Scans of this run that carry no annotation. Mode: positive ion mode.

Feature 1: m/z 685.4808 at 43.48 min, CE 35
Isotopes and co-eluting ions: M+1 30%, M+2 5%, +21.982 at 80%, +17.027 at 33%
Masse 587.308 Int. 100.0
Masse 573.508 Int. 88.9
Masse 667.057 Int. 59.0
Masse 668.182 Int. 28.3
Masse 544.845 Int. 27.1
Masse 426.306 Int. 24.8
Masse 569.179 Int. 18.8
Masse 639.534 Int. 16.7
Masse 299.328 Int. 15.9
Masse 316.949 Int. 15.5

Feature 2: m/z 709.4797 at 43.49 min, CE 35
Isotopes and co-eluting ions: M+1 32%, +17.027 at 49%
Masse 597.546 Int. 100.0
Masse 596.438 Int. 28.9
Masse 691.529 Int. 7.0
Masse 579.519 Int. 5.8
Masse 467.433 Int. 5.2
Masse 299.193 Int. 4.0
Masse 611.404 Int. 3.8
Masse 397.034 Int. 3.6
Masse 487.477 Int. 3.3

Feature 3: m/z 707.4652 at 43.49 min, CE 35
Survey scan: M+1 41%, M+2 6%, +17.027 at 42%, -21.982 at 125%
Masse 595.451 Int. 100.0
Masse 609.566 Int. 6.0
Masse 613.535 Int. 4.1
Masse 525.448 Int. 3.7
Masse 577.486 Int. 3.3

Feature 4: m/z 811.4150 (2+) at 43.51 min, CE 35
Masse 736.682 Int. 100.0
Masse 680.105 Int. 50.5
Masse 737.503 Int. 15.9
Masse 1165.619 Int. 14.3
Masse 788.416 Int. 13.7
Masse 1164.561 Int. 12.9
Masse 666.143 Int. 9.6
Masse 680.986 Int. 9.6
Masse 723.059 Int. 9.6
Masse 793.273 Int. 6.7

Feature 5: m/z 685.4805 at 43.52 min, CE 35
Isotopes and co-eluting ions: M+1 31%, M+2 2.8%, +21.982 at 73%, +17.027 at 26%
Masse 573.358 Int. 100.0
Masse 667.373 Int. 71.4
Masse 653.905 Int. 46.5
Masse 349.211 Int. 37.5
Masse 587.270 Int. 37.1
Masse 403.272 Int. 32.9
Masse 429.475 Int. 28.8
Masse 605.663 Int. 24.0
Masse 241.990 Int. 23.6
Masse 598.471 Int. 23.1

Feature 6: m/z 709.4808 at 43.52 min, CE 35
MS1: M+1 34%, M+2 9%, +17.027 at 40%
Masse 597.585 Int. 100.0
Masse 596.612 Int. 37.7
Masse 691.417 Int. 14.7
Masse 626.911 Int. 6.5
Masse 471.319 Int. 6.1
Masse 519.534 Int. 4.6
Masse 611.521 Int. 3.9
Masse 453.241 Int. 3.6
Masse 579.550 Int. 3.3
Masse 593.715 Int. 3.1

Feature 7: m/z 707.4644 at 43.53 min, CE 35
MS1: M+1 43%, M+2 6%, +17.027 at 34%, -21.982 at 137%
Masse 595.517 Int. 100.0
Masse 609.509 Int. 5.4
Masse 613.610 Int. 4.4
Masse 675.249 Int. 3.8
Masse 539.527 Int. 3.7
Masse 521.391 Int. 3.3

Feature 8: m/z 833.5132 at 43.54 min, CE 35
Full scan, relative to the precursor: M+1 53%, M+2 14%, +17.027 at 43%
Masse 809.361 Int. 100.0
Masse 747.554 Int. 87.6
Masse 573.610 Int. 71.9
Masse 759.645 Int. 71.2
Masse 810.638 Int. 46.3
Masse 793.302 Int. 42.6
Masse 787.327 Int. 41.2
Masse 801.254 Int. 33.4
Masse 796.289 Int. 33.3
Masse 609.247 Int. 28.4

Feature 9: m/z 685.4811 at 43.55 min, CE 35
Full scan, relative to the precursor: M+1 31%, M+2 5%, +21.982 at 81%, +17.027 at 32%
Masse 573.482 Int. 100.0
Masse 587.615 Int. 58.3
Masse 667.628 Int. 30.2
Masse 313.382 Int. 28.9
Masse 243.222 Int. 24.7
Masse 639.393 Int. 22.5
Masse 316.966 Int. 21.2
Masse 666.543 Int. 14.3
Masse 554.937 Int. 12.6
Masse 471.359 Int. 11.7

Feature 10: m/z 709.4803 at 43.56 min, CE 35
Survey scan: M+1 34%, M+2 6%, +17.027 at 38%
Masse 597.400 Int. 100.0

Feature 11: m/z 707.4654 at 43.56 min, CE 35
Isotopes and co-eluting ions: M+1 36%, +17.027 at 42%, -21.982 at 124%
Masse 595.509 Int. 100.0
Masse 613.511 Int. 7.2
Masse 609.448 Int. 4.5
Masse 489.404 Int. 3.4
Masse 689.455 Int. 3.3
Masse 521.436 Int. 3.3
Masse 573.479 Int. 3.2

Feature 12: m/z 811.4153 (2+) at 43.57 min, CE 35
Masse 736.616 Int. 100.0
Masse 680.069 Int. 45.0
Masse 788.101 Int. 15.9
Masse 1164.586 Int. 13.8
Masse 737.504 Int. 13.7
Masse 666.118 Int. 12.5
Masse 722.649 Int. 10.8
Masse 681.027 Int. 9.7
Masse 1165.659 Int. 8.3
Masse 1221.625 Int. 6.2

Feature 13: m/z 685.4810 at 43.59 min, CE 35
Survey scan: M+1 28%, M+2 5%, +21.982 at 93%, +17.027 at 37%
Masse 573.477 Int. 100.0
Masse 423.184 Int. 74.2
Masse 627.339 Int. 32.7
Masse 371.228 Int. 28.7
Masse 667.533 Int. 28.6
Masse 626.284 Int. 26.8
Masse 317.331 Int. 21.1
Masse 668.333 Int. 18.0
Masse 224.080 Int. 16.7
Masse 481.556 Int. 15.2

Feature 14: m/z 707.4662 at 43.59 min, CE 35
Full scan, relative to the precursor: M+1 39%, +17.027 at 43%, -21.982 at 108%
Masse 595.568 Int. 100.0
Masse 594.952 Int. 13.8
Masse 609.471 Int. 8.1
Masse 613.734 Int. 6.4
Masse 503.395 Int. 4.8
Masse 521.564 Int. 4.0
Masse 317.353 Int. 3.3
Masse 531.340 Int. 3.1

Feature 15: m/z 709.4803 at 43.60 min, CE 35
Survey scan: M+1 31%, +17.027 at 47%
Masse 597.539 Int. 100.0
Masse 596.561 Int. 12.4
Masse 691.279 Int. 5.0

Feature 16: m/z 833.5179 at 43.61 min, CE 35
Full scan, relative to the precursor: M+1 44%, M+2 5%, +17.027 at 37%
Masse 573.502 Int. 100.0
Masse 747.348 Int. 88.3
Masse 809.384 Int. 65.4
Masse 810.097 Int. 52.6
Masse 808.508 Int. 38.3
Masse 702.521 Int. 37.4
Masse 787.496 Int. 37.1
Masse 554.120 Int. 35.4
Masse 815.501 Int. 34.1
Masse 819.571 Int. 31.8

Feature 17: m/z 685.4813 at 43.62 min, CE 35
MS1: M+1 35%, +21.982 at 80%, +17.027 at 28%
Masse 573.344 Int. 100.0
Masse 587.383 Int. 83.3
Masse 389.427 Int. 31.7
Masse 641.819 Int. 24.6
Masse 652.411 Int. 18.4
Masse 394.011 Int. 15.9
Masse 411.237 Int. 15.2
Masse 513.386 Int. 14.7
Masse 627.489 Int. 13.8
Masse 441.709 Int. 13.7

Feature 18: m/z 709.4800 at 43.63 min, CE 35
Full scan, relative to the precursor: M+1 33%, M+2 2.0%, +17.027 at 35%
Masse 597.462 Int. 100.0
Masse 691.437 Int. 3.4

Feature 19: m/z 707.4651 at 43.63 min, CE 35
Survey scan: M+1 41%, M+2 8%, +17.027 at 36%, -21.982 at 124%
Masse 595.570 Int. 100.0
Masse 675.367 Int. 5.9
Masse 577.275 Int. 3.6
Masse 521.525 Int. 3.4

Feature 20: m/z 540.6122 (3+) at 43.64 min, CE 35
Masse 327.536 Int. 100.0
Masse 522.223 Int. 94.6
Masse 736.272 Int. 73.5
Masse 496.499 Int. 62.1
Masse 351.214 Int. 41.1
Masse 321.234 Int. 32.5
Masse 412.070 Int. 29.9
Masse 333.907 Int. 29.9
Masse 510.524 Int. 29.3
Masse 185.052 Int. 28.6

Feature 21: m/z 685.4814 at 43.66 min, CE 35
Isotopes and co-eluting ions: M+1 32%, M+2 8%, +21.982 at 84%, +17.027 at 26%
Masse 573.587 Int. 100.0
Masse 627.493 Int. 43.4
Masse 481.338 Int. 27.5
Masse 569.250 Int. 27.1
Masse 356.302 Int. 22.8
Masse 391.306 Int. 20.8
Masse 502.566 Int. 18.1
Masse 514.559 Int. 15.3
Masse 499.503 Int. 12.9
Masse 265.243 Int. 12.6

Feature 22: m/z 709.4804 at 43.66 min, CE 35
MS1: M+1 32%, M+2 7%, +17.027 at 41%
Masse 597.499 Int. 100.0
Masse 596.495 Int. 16.9
Masse 614.677 Int. 5.5
Masse 579.513 Int. 5.4
Masse 691.493 Int. 4.8

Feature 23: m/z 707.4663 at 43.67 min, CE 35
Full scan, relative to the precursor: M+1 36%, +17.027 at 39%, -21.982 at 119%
Masse 595.462 Int. 100.0
Masse 689.438 Int. 5.2
Masse 521.482 Int. 4.7
Masse 613.704 Int. 3.7
Masse 609.526 Int. 3.3

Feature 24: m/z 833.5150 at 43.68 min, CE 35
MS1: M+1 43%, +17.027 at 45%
Masse 810.457 Int. 100.0
Masse 553.713 Int. 73.4
Masse 573.580 Int. 73.4
Masse 801.714 Int. 72.4
Masse 759.301 Int. 71.8
Masse 747.563 Int. 66.2
Masse 746.338 Int. 57.3
Masse 815.167 Int. 55.8
Masse 808.479 Int. 43.8
Masse 588.537 Int. 35.2

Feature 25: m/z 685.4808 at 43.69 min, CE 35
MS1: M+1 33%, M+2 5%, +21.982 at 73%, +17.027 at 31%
Masse 587.592 Int. 100.0
Masse 573.463 Int. 55.2
Masse 667.497 Int. 19.8
Masse 473.409 Int. 16.7
Masse 303.336 Int. 14.3
Masse 626.757 Int. 13.1
Masse 298.273 Int. 10.6
Masse 208.208 Int. 9.9
Masse 260.806 Int. 7.4
Masse 324.884 Int. 6.8

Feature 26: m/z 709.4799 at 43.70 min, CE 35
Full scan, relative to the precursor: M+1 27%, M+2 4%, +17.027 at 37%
Masse 597.647 Int. 100.0
Masse 596.742 Int. 24.3
Masse 611.500 Int. 6.7

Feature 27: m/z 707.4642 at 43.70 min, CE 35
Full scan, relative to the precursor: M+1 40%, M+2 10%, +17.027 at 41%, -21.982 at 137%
Masse 595.445 Int. 100.0
Masse 609.431 Int. 4.1
Masse 613.512 Int. 3.1

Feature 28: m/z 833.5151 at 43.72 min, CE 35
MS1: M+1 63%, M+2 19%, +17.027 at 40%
Masse 573.381 Int. 100.0
Masse 809.032 Int. 65.7
Masse 810.138 Int. 64.8
Masse 695.233 Int. 57.5
Masse 758.855 Int. 51.5
Masse 751.053 Int. 35.8
Masse 670.426 Int. 32.4
Masse 814.260 Int. 29.2
Masse 815.346 Int. 28.5
Masse 747.060 Int. 23.7

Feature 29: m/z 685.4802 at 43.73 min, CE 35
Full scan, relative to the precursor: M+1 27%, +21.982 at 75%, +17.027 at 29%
Masse 666.638 Int. 100.0
Masse 587.386 Int. 96.3
Masse 573.375 Int. 84.2
Masse 422.707 Int. 55.5
Masse 503.169 Int. 54.5
Masse 667.333 Int. 51.6
Masse 427.177 Int. 44.7
Masse 641.761 Int. 41.7
Masse 642.524 Int. 37.4
Masse 652.791 Int. 30.9

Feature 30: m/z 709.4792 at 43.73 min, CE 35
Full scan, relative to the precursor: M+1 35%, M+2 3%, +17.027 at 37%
Masse 597.492 Int. 100.0
Masse 596.590 Int. 6.8

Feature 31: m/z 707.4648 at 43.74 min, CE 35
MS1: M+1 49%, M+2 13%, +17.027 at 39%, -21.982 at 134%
Masse 595.523 Int. 100.0
Masse 609.516 Int. 6.4
Masse 521.470 Int. 5.9
Masse 577.490 Int. 5.5
Masse 613.728 Int. 5.1
Masse 451.447 Int. 5.0
Masse 699.103 Int. 5.0
Masse 559.560 Int. 4.7
Masse 689.666 Int. 4.1
Masse 591.578 Int. 3.1

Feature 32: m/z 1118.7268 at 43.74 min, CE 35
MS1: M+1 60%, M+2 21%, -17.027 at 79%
Masse 1091.868 Int. 100.0
Masse 638.697 Int. 84.3
Masse 1008.617 Int. 64.6
Masse 602.548 Int. 63.4
Masse 795.529 Int. 58.8
Masse 761.631 Int. 23.9
Masse 908.991 Int. 22.1
Masse 444.413 Int. 18.3
Masse 954.445 Int. 18.1
Masse 978.934 Int. 15.9

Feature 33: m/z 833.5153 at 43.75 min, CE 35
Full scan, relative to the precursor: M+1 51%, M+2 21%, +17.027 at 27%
Masse 814.913 Int. 100.0
Masse 573.454 Int. 92.0
Masse 815.687 Int. 82.1
Masse 809.738 Int. 67.1
Masse 802.135 Int. 54.5
Masse 670.538 Int. 44.1
Masse 720.577 Int. 38.9
Masse 702.134 Int. 38.7
Masse 810.526 Int. 34.4
Masse 813.682 Int. 32.6

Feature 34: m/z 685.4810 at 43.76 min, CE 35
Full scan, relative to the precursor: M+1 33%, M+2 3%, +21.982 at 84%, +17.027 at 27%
Masse 573.298 Int. 100.0
Masse 587.379 Int. 78.5
Masse 605.384 Int. 69.1
Masse 666.556 Int. 45.8
Masse 653.277 Int. 41.3
Masse 513.057 Int. 40.8
Masse 667.339 Int. 36.9
Masse 523.602 Int. 32.4
Masse 474.123 Int. 30.5
Masse 407.093 Int. 25.7

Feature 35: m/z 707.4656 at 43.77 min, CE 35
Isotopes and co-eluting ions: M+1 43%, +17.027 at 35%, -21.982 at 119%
Masse 595.557 Int. 100.0
Masse 613.700 Int. 4.5
Masse 609.449 Int. 3.5
Masse 521.492 Int. 3.1

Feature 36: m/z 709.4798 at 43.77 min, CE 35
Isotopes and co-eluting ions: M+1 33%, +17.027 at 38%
Masse 597.449 Int. 100.0
Masse 596.396 Int. 11.3
Masse 691.316 Int. 3.3

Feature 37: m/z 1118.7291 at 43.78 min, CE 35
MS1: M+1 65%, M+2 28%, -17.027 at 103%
Masse 1091.740 Int. 100.0
Masse 877.561 Int. 50.3
Masse 948.472 Int. 34.7
Masse 1004.694 Int. 34.2
Masse 732.301 Int. 34.2
Masse 505.335 Int. 31.8
Masse 1008.647 Int. 31.1
Masse 611.164 Int. 30.5
Masse 920.661 Int. 29.3
Masse 1047.843 Int. 24.9

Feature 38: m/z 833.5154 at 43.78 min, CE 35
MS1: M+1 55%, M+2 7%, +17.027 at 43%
Masse 573.422 Int. 100.0
Masse 809.659 Int. 57.1
Masse 759.058 Int. 28.4
Masse 670.808 Int. 27.2
Masse 810.989 Int. 27.2
Masse 577.344 Int. 23.0
Masse 811.996 Int. 22.9
Masse 751.656 Int. 22.4
Masse 747.517 Int. 21.4
Masse 815.328 Int. 19.7

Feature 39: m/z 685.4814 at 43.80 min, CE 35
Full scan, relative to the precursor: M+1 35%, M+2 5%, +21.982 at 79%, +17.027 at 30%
Masse 573.515 Int. 100.0
Masse 587.665 Int. 48.4
Masse 429.794 Int. 45.8
Masse 523.436 Int. 44.5
Masse 347.398 Int. 33.3
Masse 331.408 Int. 30.7
Masse 403.397 Int. 29.8
Masse 543.446 Int. 24.9
Masse 667.850 Int. 20.7
Masse 638.828 Int. 20.6

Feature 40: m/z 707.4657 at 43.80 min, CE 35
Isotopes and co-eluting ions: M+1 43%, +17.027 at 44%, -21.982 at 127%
Masse 595.495 Int. 100.0
Masse 609.518 Int. 9.9
Masse 469.138 Int. 6.5
Masse 511.371 Int. 6.0
Masse 559.447 Int. 4.2
Masse 521.571 Int. 4.2
Masse 305.060 Int. 4.2
Masse 503.437 Int. 4.2
Masse 627.327 Int. 3.1

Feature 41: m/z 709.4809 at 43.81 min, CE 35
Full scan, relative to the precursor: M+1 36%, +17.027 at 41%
Masse 597.539 Int. 100.0
Masse 596.604 Int. 19.1
Masse 691.260 Int. 6.5
Masse 579.458 Int. 3.2

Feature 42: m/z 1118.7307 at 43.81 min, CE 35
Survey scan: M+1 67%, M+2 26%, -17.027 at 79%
Masse 1007.569 Int. 100.0
Masse 1091.707 Int. 53.7
Masse 1078.570 Int. 42.6
Masse 765.390 Int. 41.4
Masse 989.053 Int. 38.7
Masse 908.723 Int. 36.9
Masse 951.589 Int. 36.4
Masse 667.296 Int. 24.2
Masse 962.389 Int. 23.8
Masse 1023.150 Int. 17.8

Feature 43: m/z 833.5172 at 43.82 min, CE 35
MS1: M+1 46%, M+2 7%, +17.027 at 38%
Masse 809.816 Int. 100.0
Masse 573.396 Int. 77.0
Masse 808.797 Int. 38.8
Masse 555.621 Int. 34.9
Masse 553.427 Int. 26.7
Masse 758.911 Int. 25.4
Masse 313.333 Int. 24.9
Masse 745.273 Int. 24.4
Masse 812.046 Int. 24.0
Masse 815.649 Int. 16.8

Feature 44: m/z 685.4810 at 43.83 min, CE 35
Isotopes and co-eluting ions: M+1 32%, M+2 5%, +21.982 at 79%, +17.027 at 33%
Masse 573.320 Int. 100.0
Masse 667.279 Int. 49.1
Masse 587.607 Int. 26.0
Masse 513.414 Int. 20.8
Masse 627.524 Int. 19.7
Masse 403.234 Int. 14.1
Masse 369.309 Int. 11.0
Masse 641.111 Int. 9.3
Masse 405.152 Int. 7.8
Masse 496.398 Int. 7.2

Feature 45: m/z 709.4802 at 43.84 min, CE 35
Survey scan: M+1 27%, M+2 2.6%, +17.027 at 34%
Masse 597.555 Int. 100.0
Masse 596.478 Int. 16.4
Masse 614.333 Int. 6.2
Masse 611.569 Int. 4.9
Masse 691.494 Int. 4.0

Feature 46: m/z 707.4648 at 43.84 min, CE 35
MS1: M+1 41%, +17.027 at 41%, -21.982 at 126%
Masse 595.542 Int. 100.0
Masse 613.694 Int. 6.4
Masse 539.678 Int. 3.8
Masse 521.199 Int. 3.4

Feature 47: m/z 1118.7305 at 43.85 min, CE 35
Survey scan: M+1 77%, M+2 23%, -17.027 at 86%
Masse 1008.587 Int. 100.0
Masse 1101.526 Int. 65.1
Masse 863.049 Int. 57.3
Masse 1100.703 Int. 49.6
Masse 1091.558 Int. 32.4
Masse 887.536 Int. 29.6
Masse 947.021 Int. 27.3
Masse 972.687 Int. 24.2
Masse 680.005 Int. 16.8
Masse 964.703 Int. 16.1

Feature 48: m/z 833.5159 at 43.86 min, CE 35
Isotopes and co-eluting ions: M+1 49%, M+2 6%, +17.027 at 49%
Masse 809.773 Int. 100.0
Masse 573.539 Int. 77.6
Masse 815.433 Int. 39.6
Masse 810.624 Int. 38.6
Masse 747.766 Int. 36.6
Masse 759.091 Int. 35.2
Masse 808.531 Int. 35.1
Masse 773.768 Int. 31.9
Masse 800.864 Int. 27.5
Masse 681.467 Int. 24.2

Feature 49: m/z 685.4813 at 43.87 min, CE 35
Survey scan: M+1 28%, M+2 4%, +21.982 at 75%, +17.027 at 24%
Masse 573.447 Int. 100.0
Masse 317.349 Int. 61.2
Masse 670.052 Int. 56.6
Masse 641.390 Int. 40.7
Masse 667.526 Int. 39.2
Masse 582.672 Int. 38.2
Masse 475.903 Int. 32.5
Masse 657.264 Int. 30.7
Masse 495.235 Int. 30.6
Masse 520.611 Int. 25.0

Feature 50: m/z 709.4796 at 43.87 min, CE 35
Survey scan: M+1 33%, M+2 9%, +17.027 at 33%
Masse 597.438 Int. 100.0
Masse 596.329 Int. 10.8
Masse 691.209 Int. 3.8

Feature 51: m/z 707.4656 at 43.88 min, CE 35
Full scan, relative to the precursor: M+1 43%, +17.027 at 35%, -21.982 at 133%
Masse 595.526 Int. 100.0
Masse 613.555 Int. 7.8
Masse 609.541 Int. 4.5

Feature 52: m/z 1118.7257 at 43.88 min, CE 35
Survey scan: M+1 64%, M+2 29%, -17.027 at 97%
Masse 948.762 Int. 100.0
Masse 1063.761 Int. 77.8
Masse 1091.711 Int. 73.7
Masse 863.795 Int. 69.2
Masse 912.702 Int. 64.8
Masse 1008.889 Int. 52.2
Masse 689.996 Int. 50.0
Masse 337.378 Int. 45.8
Masse 887.871 Int. 41.3
Masse 510.496 Int. 40.6

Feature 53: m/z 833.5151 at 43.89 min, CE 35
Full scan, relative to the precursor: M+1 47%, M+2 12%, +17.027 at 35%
Masse 573.372 Int. 100.0
Masse 809.415 Int. 98.1
Masse 705.292 Int. 61.5
Masse 810.401 Int. 61.5
Masse 721.345 Int. 56.9
Masse 317.307 Int. 53.7
Masse 814.461 Int. 46.4
Masse 737.377 Int. 44.5
Masse 559.858 Int. 36.6
Masse 804.197 Int. 33.6

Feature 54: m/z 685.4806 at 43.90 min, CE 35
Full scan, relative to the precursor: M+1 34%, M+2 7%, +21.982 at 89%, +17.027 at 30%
Masse 573.380 Int. 100.0
Masse 667.504 Int. 99.1
Masse 275.249 Int. 82.3
Masse 439.928 Int. 79.9
Masse 587.453 Int. 77.5
Masse 351.105 Int. 61.3
Masse 333.340 Int. 58.0
Masse 625.189 Int. 40.8
Masse 289.155 Int. 36.5
Masse 340.107 Int. 36.5

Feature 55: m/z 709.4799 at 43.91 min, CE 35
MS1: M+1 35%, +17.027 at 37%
Masse 597.497 Int. 100.0
Masse 596.464 Int. 18.4
Masse 691.477 Int. 5.4

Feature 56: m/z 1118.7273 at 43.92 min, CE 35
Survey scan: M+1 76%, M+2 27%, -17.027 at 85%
Masse 1091.874 Int. 100.0
Masse 1060.605 Int. 40.2
Masse 649.369 Int. 34.7
Masse 488.349 Int. 32.6
Masse 1000.715 Int. 32.3
Masse 893.648 Int. 24.3
Masse 1032.649 Int. 19.9
Masse 724.833 Int. 14.1
Masse 665.856 Int. 14.1
Masse 1008.912 Int. 13.3

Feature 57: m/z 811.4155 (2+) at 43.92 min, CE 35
Masse 736.655 Int. 100.0
Masse 680.493 Int. 37.2
Masse 737.456 Int. 25.7
Masse 679.891 Int. 18.7
Masse 788.223 Int. 17.1
Masse 1165.612 Int. 13.9
Masse 666.208 Int. 13.7
Masse 1164.554 Int. 12.4
Masse 722.683 Int. 11.6
Masse 1065.562 Int. 6.4

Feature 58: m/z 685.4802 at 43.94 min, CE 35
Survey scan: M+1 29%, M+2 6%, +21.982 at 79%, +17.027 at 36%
Masse 573.355 Int. 100.0
Masse 546.496 Int. 57.9
Masse 667.640 Int. 42.9
Masse 427.248 Int. 42.6
Masse 643.114 Int. 38.2
Masse 473.237 Int. 34.0
Masse 587.339 Int. 33.8
Masse 654.292 Int. 31.7
Masse 639.540 Int. 19.8
Masse 301.965 Int. 19.8

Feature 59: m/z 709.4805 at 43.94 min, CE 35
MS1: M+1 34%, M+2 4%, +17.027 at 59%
Masse 597.561 Int. 100.0
Masse 596.429 Int. 43.9
Masse 691.408 Int. 5.9
Masse 614.810 Int. 4.6
Masse 611.471 Int. 3.6
Masse 579.424 Int. 3.3
Masse 540.832 Int. 3.3

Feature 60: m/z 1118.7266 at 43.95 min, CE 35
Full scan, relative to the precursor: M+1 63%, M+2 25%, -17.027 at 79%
Masse 910.364 Int. 100.0
Masse 785.241 Int. 74.0
Masse 1091.847 Int. 55.0
Masse 1087.471 Int. 46.4
Masse 1075.776 Int. 44.3
Masse 1006.370 Int. 31.8
Masse 1089.687 Int. 30.0
Masse 554.208 Int. 29.5
Masse 1090.710 Int. 29.5
Masse 1100.344 Int. 28.4

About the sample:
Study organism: Brassica oleracea var. capitata
Acquired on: LTQ-FT (Thermo Fisher Scientific)
Sample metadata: organism: Brassica oleracea var. capitata; cultivar: Satsukiou; tissue: leaf
Data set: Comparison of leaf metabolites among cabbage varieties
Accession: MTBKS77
